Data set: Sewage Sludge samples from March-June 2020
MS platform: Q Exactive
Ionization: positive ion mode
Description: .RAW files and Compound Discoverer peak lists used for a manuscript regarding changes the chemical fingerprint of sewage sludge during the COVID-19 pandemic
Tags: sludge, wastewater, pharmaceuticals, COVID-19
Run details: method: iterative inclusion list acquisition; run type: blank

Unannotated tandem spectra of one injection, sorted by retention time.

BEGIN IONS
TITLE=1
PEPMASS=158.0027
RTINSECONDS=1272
125.003 100
106.992 15
97.008 38
58.061 3
END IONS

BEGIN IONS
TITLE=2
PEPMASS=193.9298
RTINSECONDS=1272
193.930 18
188.924 49
170.973 14
170.220 14
167.968 20
149.060 36
141.969 11
135.044 100
133.926 12
58.066 32
END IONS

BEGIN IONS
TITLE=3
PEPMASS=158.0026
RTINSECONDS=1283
125.003 100
106.992 13
100.978 3
97.008 38
78.998 3
55.935 3
END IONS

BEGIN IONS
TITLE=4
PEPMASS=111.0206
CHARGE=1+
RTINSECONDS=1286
111.021 35
106.015 15
106.004 4
100.012 4
97.010 100
88.005 50
78.995 18
69.934 5
69.070 3
55.055 10
END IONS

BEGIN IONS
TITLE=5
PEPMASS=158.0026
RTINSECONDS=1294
125.003 100
106.992 16
97.008 33
92.013 3
END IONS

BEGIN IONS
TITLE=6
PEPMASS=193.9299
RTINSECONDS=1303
193.930 12
188.925 40
170.973 13
167.968 14
149.060 26
135.044 100
90.123 8
80.908 10
59.048 9
58.066 30
END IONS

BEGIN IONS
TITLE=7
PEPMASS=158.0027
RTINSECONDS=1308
125.003 100
106.992 16
97.976 3
97.008 31
86.020 3
58.889 3
END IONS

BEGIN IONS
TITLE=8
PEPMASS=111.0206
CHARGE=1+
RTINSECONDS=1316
111.021 28
106.015 11
101.026 4
97.010 100
88.005 51
83.050 4
78.995 20
66.980 3
55.055 3
END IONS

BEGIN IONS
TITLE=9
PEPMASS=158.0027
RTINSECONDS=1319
125.003 100
106.992 15
97.008 36
89.106 3
66.991 3
END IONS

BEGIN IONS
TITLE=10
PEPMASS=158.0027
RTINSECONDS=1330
125.003 100
106.992 13
97.008 35
95.051 4
END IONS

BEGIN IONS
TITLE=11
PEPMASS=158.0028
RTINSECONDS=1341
125.003 100
106.992 18
102.092 7
97.008 33
60.912 3
END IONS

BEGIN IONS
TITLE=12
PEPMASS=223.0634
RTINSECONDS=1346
223.063 100
194.931 42
170.292 60
170.279 46
160.914 46
78.799 42
71.423 35
54.692 36
51.795 37
END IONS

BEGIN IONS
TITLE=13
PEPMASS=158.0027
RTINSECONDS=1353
125.002 100
106.992 15
97.008 36
90.025 4
78.998 4
END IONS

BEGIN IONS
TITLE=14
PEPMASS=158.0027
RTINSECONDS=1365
125.003 100
106.992 18
102.092 10
97.008 30
79.005 4
57.071 4
END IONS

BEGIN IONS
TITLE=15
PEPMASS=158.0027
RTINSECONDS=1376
125.002 13
116.107 3
106.992 2
102.092 100
97.008 5
57.071 31
END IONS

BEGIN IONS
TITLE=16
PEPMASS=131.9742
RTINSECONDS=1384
126.924 17
122.019 39
121.966 33
118.035 10
100.025 18
99.004 25
97.009 16
90.904 100
86.097 32
62.930 29
END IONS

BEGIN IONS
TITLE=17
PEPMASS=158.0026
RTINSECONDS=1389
125.003 65
116.107 4
106.992 10
102.092 100
97.008 23
96.113 2
90.979 2
79.955 2
57.071 27
53.038 2
END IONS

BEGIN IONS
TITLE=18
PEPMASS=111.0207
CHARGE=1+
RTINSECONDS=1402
111.021 40
106.015 14
97.010 100
88.005 48
87.004 5
78.995 27
69.071 5
61.940 4
55.055 6
52.083 3
END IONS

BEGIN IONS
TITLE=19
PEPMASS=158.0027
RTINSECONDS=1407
125.002 100
106.992 17
102.092 79
97.008 38
86.997 4
57.071 20
END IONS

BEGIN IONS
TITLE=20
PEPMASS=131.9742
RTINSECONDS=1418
126.924 12
122.019 51
121.966 40
118.035 16
108.914 15
100.025 24
99.004 22
90.904 100
86.097 40
62.930 30
END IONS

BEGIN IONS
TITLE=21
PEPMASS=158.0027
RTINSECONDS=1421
130.943 4
125.003 100
106.992 14
102.092 55
97.008 33
57.071 20
END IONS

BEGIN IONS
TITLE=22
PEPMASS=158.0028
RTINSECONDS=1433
125.003 100
106.992 18
102.092 52
97.021 5
97.008 34
75.927 4
57.071 12
END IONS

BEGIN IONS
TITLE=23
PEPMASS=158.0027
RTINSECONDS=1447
125.003 100
106.992 10
102.092 43
97.008 36
92.994 4
86.952 4
77.106 3
57.071 10
END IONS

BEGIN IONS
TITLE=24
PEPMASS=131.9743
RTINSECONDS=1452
126.924 14
122.019 48
121.967 39
118.035 11
108.914 16
100.025 13
99.004 19
90.904 100
86.097 22
62.930 34
END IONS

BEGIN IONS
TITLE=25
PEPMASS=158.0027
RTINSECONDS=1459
140.105 4
125.002 100
106.992 16
102.092 35
97.008 33
57.071 12
END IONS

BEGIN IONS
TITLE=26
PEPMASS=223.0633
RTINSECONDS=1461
177.054 24
155.826 3
149.023 100
126.991 4
END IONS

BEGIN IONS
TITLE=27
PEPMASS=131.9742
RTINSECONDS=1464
126.924 15
122.019 45
121.967 37
108.914 12
100.025 22
99.004 30
97.010 21
90.904 100
86.097 24
62.930 30
END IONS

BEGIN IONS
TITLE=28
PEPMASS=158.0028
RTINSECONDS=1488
125.003 100
106.992 18
102.092 33
97.008 43
80.027 4
57.071 12
END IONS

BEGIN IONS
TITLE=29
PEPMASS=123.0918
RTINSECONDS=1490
123.092 100
118.035 2
117.959 2
113.964 4
108.959 11
100.025 2
90.948 22
81.071 3
72.938 24
55.935 4
END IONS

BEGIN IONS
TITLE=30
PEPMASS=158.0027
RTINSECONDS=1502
125.003 100
121.138 4
106.992 15
102.092 27
97.008 32
59.979 3
57.071 8
END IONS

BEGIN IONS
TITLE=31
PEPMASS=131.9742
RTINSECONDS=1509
126.924 25
122.019 47
121.966 51
100.025 18
99.004 25
97.009 22
90.904 100
88.005 17
86.097 38
62.930 33
END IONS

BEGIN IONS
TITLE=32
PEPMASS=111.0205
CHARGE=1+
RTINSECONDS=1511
111.021 37
106.015 15
97.010 100
93.070 4
88.005 55
87.005 7
83.050 6
78.995 27
69.071 5
55.055 6
END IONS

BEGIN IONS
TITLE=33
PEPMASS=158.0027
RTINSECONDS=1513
129.914 4
125.002 100
106.992 17
102.092 35
97.008 37
66.905 3
57.071 10
END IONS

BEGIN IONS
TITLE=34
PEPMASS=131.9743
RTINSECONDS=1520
126.925 19
122.019 24
121.966 45
108.914 14
100.025 19
99.003 18
97.010 15
90.904 100
86.097 27
62.930 36
END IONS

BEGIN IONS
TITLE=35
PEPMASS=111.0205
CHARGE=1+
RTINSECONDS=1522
111.021 28
106.015 11
106.004 4
97.010 100
93.070 3
92.012 3
88.005 57
78.995 17
69.935 4
55.055 4
END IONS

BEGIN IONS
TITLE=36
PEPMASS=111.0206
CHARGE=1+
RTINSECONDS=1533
111.021 40
106.015 25
97.010 100
88.005 70
83.050 8
78.999 7
78.995 27
69.934 7
69.071 10
55.055 10
END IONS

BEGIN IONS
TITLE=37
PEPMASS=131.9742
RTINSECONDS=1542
126.924 17
122.019 40
121.966 36
118.035 12
108.914 24
100.025 21
99.004 27
90.904 100
86.097 27
62.930 31
END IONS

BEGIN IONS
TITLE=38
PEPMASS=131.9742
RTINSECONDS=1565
126.924 20
122.019 41
121.966 37
108.914 22
100.025 20
99.004 28
97.010 22
90.904 100
86.097 28
62.930 34
END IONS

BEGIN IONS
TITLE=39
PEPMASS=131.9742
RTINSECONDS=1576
126.924 14
122.020 35
121.966 34
118.035 13
100.025 17
99.004 15
97.009 15
90.904 100
86.097 34
62.930 27
END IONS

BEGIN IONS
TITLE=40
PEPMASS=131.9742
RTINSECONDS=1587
126.924 14
122.019 36
121.966 35
118.035 13
100.025 20
99.004 19
97.010 19
90.904 100
86.097 25
62.930 31
END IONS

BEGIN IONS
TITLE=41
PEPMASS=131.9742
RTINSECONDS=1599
126.924 21
122.019 40
121.966 51
108.914 18
100.025 21
99.004 29
97.010 26
90.904 100
86.097 33
62.930 35
END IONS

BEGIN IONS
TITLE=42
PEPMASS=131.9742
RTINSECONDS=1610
126.924 14
122.019 38
121.966 39
108.914 12
100.025 15
99.004 19
97.010 18
90.904 100
86.097 29
62.930 27
END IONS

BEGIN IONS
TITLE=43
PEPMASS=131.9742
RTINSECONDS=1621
126.925 18
122.020 28
121.966 28
108.914 11
100.025 14
97.010 26
90.904 100
88.005 17
86.097 18
62.930 35
END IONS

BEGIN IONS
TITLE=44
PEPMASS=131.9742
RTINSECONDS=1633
126.924 17
122.019 28
121.966 41
108.914 27
100.025 15
99.004 13
97.010 14
90.904 100
86.097 26
62.930 27
END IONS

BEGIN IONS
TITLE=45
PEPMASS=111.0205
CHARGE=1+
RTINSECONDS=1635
111.021 34
106.015 20
106.004 6
97.010 100
88.005 59
87.005 10
78.995 17
69.071 11
67.936 5
55.055 7
END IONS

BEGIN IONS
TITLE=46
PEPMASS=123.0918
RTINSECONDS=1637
123.092 100
117.959 3
113.964 6
108.959 16
100.025 2
99.948 2
90.948 29
81.070 3
72.938 30
55.935 4
END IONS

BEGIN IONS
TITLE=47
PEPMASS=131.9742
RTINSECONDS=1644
126.925 14
122.019 28
121.966 37
108.914 22
100.025 18
98.008 16
97.010 29
90.904 100
86.097 26
62.930 31
END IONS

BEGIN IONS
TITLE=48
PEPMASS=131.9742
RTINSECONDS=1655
126.925 19
122.020 23
121.966 35
108.914 14
100.025 14
99.004 13
97.010 22
90.904 100
86.097 31
62.930 31
END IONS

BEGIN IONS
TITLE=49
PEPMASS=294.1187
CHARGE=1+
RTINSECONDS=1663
197.220 5
181.994 92
163.983 16
136.973 7
135.988 100
103.862 5
85.015 5
71.086 13
57.071 15
END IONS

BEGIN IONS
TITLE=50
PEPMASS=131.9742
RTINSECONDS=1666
126.924 21
122.019 26
121.966 33
108.914 21
100.025 19
97.010 36
90.904 100
88.005 16
86.097 25
62.930 36
END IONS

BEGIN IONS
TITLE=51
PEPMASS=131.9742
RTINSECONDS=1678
126.925 19
122.019 23
121.966 33
108.914 16
100.025 12
99.003 13
97.010 23
90.904 100
86.097 20
62.930 26
END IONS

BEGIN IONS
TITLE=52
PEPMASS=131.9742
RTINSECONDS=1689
126.924 20
122.019 19
121.966 37
108.914 16
98.008 16
97.010 37
90.904 100
88.005 24
86.097 20
62.930 26
END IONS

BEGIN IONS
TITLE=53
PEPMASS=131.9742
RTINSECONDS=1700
126.925 22
122.019 22
121.966 37
108.914 22
100.025 20
98.008 20
97.010 27
90.904 100
86.097 18
62.930 28
END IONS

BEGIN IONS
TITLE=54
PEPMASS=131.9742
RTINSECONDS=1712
126.924 18
122.019 21
121.966 38
100.025 22
98.008 15
97.010 37
90.904 100
88.005 15
86.097 27
62.930 41
END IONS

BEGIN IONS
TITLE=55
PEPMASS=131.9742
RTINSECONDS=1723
126.924 23
122.019 17
121.966 18
108.914 16
100.025 14
99.004 9
97.010 12
90.904 100
86.097 15
62.930 26
END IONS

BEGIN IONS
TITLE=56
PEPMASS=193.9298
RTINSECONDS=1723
193.930 27
188.924 65
170.914 14
167.969 12
166.135 11
149.060 21
135.044 100
134.919 10
133.926 11
58.066 16
END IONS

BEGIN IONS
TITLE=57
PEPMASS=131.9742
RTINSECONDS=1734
126.924 24
122.020 17
121.966 26
108.914 16
100.025 7
98.008 8
97.010 10
90.904 100
86.097 11
62.930 28
END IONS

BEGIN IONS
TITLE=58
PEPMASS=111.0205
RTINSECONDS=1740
111.021 23
106.015 23
97.010 100
88.005 61
87.005 8
78.995 17
69.934 3
69.071 3
56.966 4
55.055 3
END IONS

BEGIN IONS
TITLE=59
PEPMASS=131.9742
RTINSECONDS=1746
126.924 20
122.019 13
121.966 26
108.914 13
100.025 10
99.004 7
97.010 9
90.904 100
86.097 12
62.930 20
END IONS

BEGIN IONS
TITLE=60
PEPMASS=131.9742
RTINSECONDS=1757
126.924 18
122.020 10
121.966 20
108.914 14
98.008 11
97.010 18
90.904 100
88.005 17
86.097 9
62.930 19
END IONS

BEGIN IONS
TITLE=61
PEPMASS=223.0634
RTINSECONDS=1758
223.064 100
180.665 24
138.354 25
98.979 28
84.769 23
75.671 30
71.371 24
70.637 19
51.100 22
50.390 21
END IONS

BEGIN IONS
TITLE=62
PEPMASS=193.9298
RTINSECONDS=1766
193.930 34
188.924 78
170.914 12
167.968 8
149.059 30
135.044 100
131.973 10
115.013 9
113.964 18
58.066 21
END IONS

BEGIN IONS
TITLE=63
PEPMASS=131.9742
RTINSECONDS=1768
126.924 18
122.019 10
121.966 27
108.914 13
98.008 8
97.010 25
90.904 100
89.002 7
86.097 11
62.930 19
END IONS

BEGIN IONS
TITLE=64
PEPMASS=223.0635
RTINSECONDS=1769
223.064 100
170.247 45
76.627 28
75.673 37
67.331 26
56.472 32
END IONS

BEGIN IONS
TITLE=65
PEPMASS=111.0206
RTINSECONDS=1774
111.021 18
106.015 18
97.010 100
88.005 57
87.004 12
78.995 11
69.934 3
69.071 4
57.935 2
55.055 3
END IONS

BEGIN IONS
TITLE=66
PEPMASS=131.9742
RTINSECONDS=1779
126.924 17
122.019 9
121.966 22
108.914 16
100.025 9
98.008 10
97.010 22
90.904 100
86.097 8
62.930 18
END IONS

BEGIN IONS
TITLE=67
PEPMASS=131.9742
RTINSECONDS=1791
126.924 16
122.020 9
121.966 20
108.914 17
100.025 9
98.008 15
97.010 27
90.904 100
86.097 10
62.930 20
END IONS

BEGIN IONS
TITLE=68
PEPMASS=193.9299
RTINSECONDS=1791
193.930 42
188.925 100
170.914 26
149.060 32
137.136 11
135.044 94
132.074 11
58.066 20
END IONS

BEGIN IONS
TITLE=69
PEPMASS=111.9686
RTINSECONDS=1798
111.969 9
107.013 19
106.963 21
98.008 100
97.010 9
89.002 46
88.953 40
88.005 9
80.038 3
70.943 43
END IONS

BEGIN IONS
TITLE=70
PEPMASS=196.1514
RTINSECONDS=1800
173.135 52
123.068 5
107.053 18
105.074 10
95.016 6
93.037 8
91.058 100
81.071 11
79.022 13
67.067 4
END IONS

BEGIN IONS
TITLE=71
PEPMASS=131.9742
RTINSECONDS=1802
126.924 20
122.019 7
121.966 18
108.914 19
106.015 9
98.007 16
97.010 25
90.904 100
88.005 11
62.930 18
END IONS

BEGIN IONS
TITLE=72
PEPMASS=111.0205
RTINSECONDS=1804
111.021 13
106.015 19
97.010 100
96.010 3
88.005 56
87.005 5
78.995 10
69.934 3
69.071 3
55.055 3
END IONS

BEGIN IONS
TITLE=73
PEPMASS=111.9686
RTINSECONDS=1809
111.969 8
107.013 16
106.963 27
98.008 100
97.010 8
92.012 7
89.002 51
88.953 45
88.005 4
70.943 39
END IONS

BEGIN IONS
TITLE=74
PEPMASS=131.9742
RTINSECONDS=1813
126.924 21
122.020 8
121.966 20
108.914 16
98.008 12
97.010 25
90.904 100
88.005 10
86.097 10
62.930 21
END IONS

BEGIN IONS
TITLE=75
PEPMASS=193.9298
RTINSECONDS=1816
193.930 24
188.924 100
170.913 19
167.968 8
149.060 13
135.044 74
131.974 10
78.897 7
69.068 8
58.066 9
END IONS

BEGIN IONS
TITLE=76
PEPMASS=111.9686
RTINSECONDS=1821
111.968 6
107.013 13
106.963 24
98.008 100
97.010 6
89.002 44
88.953 41
88.005 6
70.943 45
60.998 3
END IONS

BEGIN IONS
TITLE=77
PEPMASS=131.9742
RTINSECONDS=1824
126.924 17
122.019 7
121.966 25
108.914 15
98.008 13
97.010 26
90.904 100
88.005 13
86.097 10
62.930 22
END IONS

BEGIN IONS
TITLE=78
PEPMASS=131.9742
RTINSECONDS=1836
126.924 23
122.019 9
121.966 24
108.914 15
98.007 13
97.010 22
90.904 100
88.005 13
86.097 8
62.930 19
END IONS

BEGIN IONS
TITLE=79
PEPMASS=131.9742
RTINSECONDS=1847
126.924 17
121.966 20
108.914 14
98.008 11
97.010 26
90.904 100
89.002 5
88.005 9
86.097 6
62.930 17
END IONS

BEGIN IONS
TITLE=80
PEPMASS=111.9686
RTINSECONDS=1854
111.969 7
107.013 21
107.001 4
106.963 22
104.008 3
98.008 100
97.010 9
89.002 54
88.953 36
70.943 38
END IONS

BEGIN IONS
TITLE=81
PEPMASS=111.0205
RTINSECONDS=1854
111.021 10
106.015 18
97.010 100
96.010 3
88.005 57
87.005 6
79.000 3
78.995 6
69.934 2
57.936 1
END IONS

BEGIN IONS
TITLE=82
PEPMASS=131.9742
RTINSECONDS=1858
126.924 15
121.966 25
108.914 12
106.015 8
98.008 16
97.010 35
90.904 100
89.002 8
88.005 8
62.930 17
END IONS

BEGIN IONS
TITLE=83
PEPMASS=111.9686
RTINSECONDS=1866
111.969 8
107.013 25
107.001 10
106.963 31
98.008 100
97.010 13
92.011 7
89.002 81
88.953 68
70.943 64
END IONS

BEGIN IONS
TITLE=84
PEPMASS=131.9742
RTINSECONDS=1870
126.925 20
121.966 21
108.914 17
106.015 6
98.008 13
97.010 28
90.904 100
88.005 9
86.097 7
62.930 19
END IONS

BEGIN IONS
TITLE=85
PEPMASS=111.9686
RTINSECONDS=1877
111.969 5
107.013 25
107.001 3
106.963 29
98.008 100
97.010 11
89.002 69
88.953 39
88.005 10
70.943 44
END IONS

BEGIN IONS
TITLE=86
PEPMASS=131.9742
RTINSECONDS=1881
126.924 17
121.966 20
108.914 16
98.008 15
97.010 20
90.904 100
89.002 6
88.005 7
86.097 7
62.930 16
END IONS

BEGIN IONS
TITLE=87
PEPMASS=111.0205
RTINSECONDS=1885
111.021 6
106.015 16
97.010 100
96.010 3
88.005 63
87.005 9
79.000 2
78.995 5
69.934 2
69.071 2
END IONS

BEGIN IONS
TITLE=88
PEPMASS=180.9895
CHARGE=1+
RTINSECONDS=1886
177.956 49
159.969 41
155.974 85
141.959 15
136.972 18
132.959 59
131.974 82
113.964 100
90.948 15
78.968 15
END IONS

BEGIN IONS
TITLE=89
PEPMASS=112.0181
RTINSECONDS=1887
107.013 15
107.001 4
106.963 25
98.008 100
97.010 10
89.002 58
88.953 45
88.005 7
85.903 3
70.943 46
END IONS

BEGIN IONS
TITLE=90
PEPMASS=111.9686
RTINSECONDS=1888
111.968 8
107.013 17
107.001 5
106.963 27
98.008 100
97.010 10
89.002 54
88.953 42
88.004 4
70.943 41
END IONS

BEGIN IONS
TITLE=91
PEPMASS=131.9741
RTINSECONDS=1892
126.924 21
122.019 6
121.966 21
108.914 16
100.025 6
98.008 13
97.010 27
90.904 100
88.005 13
62.930 19
END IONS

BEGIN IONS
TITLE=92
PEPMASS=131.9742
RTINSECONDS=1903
126.924 19
121.966 22
108.914 17
106.015 5
98.008 11
97.010 28
90.904 100
88.005 10
86.097 7
62.930 16
END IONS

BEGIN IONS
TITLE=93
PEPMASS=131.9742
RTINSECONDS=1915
126.924 19
121.966 20
108.914 18
98.008 14
97.010 30
90.904 100
89.002 8
88.005 14
86.097 6
62.930 21
END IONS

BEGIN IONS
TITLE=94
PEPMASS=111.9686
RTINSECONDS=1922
111.969 8
107.013 20
106.963 27
98.008 100
97.010 10
92.013 4
89.002 48
88.953 42
88.005 6
70.943 37
END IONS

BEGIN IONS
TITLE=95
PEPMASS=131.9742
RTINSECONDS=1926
126.924 21
121.966 19
108.914 16
100.025 6
98.008 16
97.010 28
90.904 100
89.002 8
88.005 16
62.930 17
END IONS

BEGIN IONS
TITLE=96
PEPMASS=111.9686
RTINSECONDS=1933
111.969 6
107.013 19
106.963 21
98.008 100
97.010 8
89.002 55
88.953 42
88.005 7
79.998 3
70.943 39
END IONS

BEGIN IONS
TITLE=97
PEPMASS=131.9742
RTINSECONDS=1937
126.924 21
121.966 23
108.914 16
98.008 16
97.010 33
90.904 100
89.003 7
88.005 14
86.097 6
62.930 19
END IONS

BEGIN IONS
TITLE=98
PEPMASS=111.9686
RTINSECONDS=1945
111.968 7
107.013 20
106.963 25
98.008 100
97.010 10
89.002 48
88.953 35
88.005 8
79.997 3
70.943 37
END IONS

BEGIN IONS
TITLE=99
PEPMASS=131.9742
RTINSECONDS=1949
126.924 20
121.966 25
108.914 17
106.015 6
98.008 14
97.010 31
90.904 100
89.002 6
88.005 13
62.930 22
END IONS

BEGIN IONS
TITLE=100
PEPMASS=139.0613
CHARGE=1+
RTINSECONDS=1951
139.061 76
133.975 3
121.051 4
116.972 100
115.964 28
112.051 5
111.067 10
98.962 4
69.046 68
57.936 22
END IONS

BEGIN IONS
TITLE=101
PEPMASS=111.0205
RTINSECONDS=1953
111.021 3
106.015 17
97.010 100
96.010 2
88.005 58
87.005 9
79.000 2
78.995 3
69.934 1
57.936 1
END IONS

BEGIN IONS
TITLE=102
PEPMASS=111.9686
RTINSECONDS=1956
111.968 6
107.013 19
107.001 3
106.963 22
98.008 100
97.010 11
89.002 60
88.953 44
88.005 7
70.943 45
END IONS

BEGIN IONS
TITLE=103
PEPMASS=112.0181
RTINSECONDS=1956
107.013 18
107.001 3
106.963 18
98.008 100
97.010 6
89.002 58
88.953 31
88.005 3
70.943 33
59.931 2
END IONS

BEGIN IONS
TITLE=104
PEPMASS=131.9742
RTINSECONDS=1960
126.924 19
121.966 19
108.914 16
106.015 5
98.008 14
97.010 27
90.904 100
88.005 14
86.097 6
62.930 17
END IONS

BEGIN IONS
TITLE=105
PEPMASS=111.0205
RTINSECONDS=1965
111.021 5
106.015 16
97.010 100
96.010 2
88.005 58
87.005 7
79.000 2
78.995 3
69.935 1
57.936 1
END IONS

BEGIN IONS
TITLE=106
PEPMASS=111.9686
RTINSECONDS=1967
111.968 6
107.013 15
107.001 3
106.963 22
98.008 100
97.010 8
89.002 48
88.953 37
88.004 4
70.943 33
END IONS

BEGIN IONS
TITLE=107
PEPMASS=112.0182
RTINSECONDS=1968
107.013 14
106.963 16
106.015 3
98.008 100
97.010 9
89.003 46
88.953 33
88.005 4
84.057 2
70.943 35
END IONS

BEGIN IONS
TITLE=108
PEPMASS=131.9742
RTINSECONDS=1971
126.924 19
121.966 22
108.914 14
106.015 6
98.008 16
97.010 29
90.904 100
89.003 9
88.005 13
62.930 19
END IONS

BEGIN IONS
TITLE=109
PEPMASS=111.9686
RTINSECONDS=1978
111.969 5
107.013 19
107.001 3
106.963 21
98.008 100
97.010 8
89.002 61
88.953 36
88.005 5
70.943 43
END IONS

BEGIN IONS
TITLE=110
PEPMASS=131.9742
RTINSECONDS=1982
126.924 19
121.966 23
115.964 7
108.914 19
98.008 17
97.010 29
90.904 100
89.002 8
88.005 15
62.930 20
END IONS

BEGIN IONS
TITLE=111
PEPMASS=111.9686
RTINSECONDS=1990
111.969 7
107.013 15
106.963 21
98.008 100
97.010 11
89.002 59
88.953 31
88.005 5
70.943 37
56.965 1
END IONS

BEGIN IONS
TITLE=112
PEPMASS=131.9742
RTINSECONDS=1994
126.924 20
121.966 22
108.914 18
106.015 7
98.007 14
97.010 32
90.904 100
89.002 6
88.005 11
62.930 20
END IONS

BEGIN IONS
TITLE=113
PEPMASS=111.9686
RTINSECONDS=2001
111.969 6
107.013 17
106.963 19
98.008 100
97.010 9
89.002 47
88.953 33
88.005 3
79.997 2
70.943 39
END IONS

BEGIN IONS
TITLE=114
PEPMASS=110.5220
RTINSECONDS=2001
108.959 3
106.015 6
97.010 48
96.010 30
90.948 3
88.005 31
87.005 100
85.007 2
77.999 3
72.938 3
END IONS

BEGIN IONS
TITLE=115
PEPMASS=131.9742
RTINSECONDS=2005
126.924 20
121.966 24
108.914 15
106.015 7
98.008 18
97.010 34
90.904 100
89.002 7
88.005 15
62.930 22
END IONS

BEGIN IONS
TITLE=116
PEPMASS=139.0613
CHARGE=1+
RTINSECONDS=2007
139.061 74
131.974 3
121.051 5
116.972 100
115.964 26
112.051 4
111.067 8
98.962 3
69.046 59
57.936 24
END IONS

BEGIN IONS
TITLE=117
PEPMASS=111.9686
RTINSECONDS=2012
111.969 6
107.013 15
106.963 20
98.008 100
97.010 8
89.002 52
88.953 29
88.005 4
79.997 2
70.943 32
END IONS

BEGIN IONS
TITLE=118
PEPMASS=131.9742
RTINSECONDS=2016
126.924 20
121.966 26
108.914 13
100.025 6
98.008 19
97.010 27
90.904 100
89.003 8
88.005 18
62.930 27
END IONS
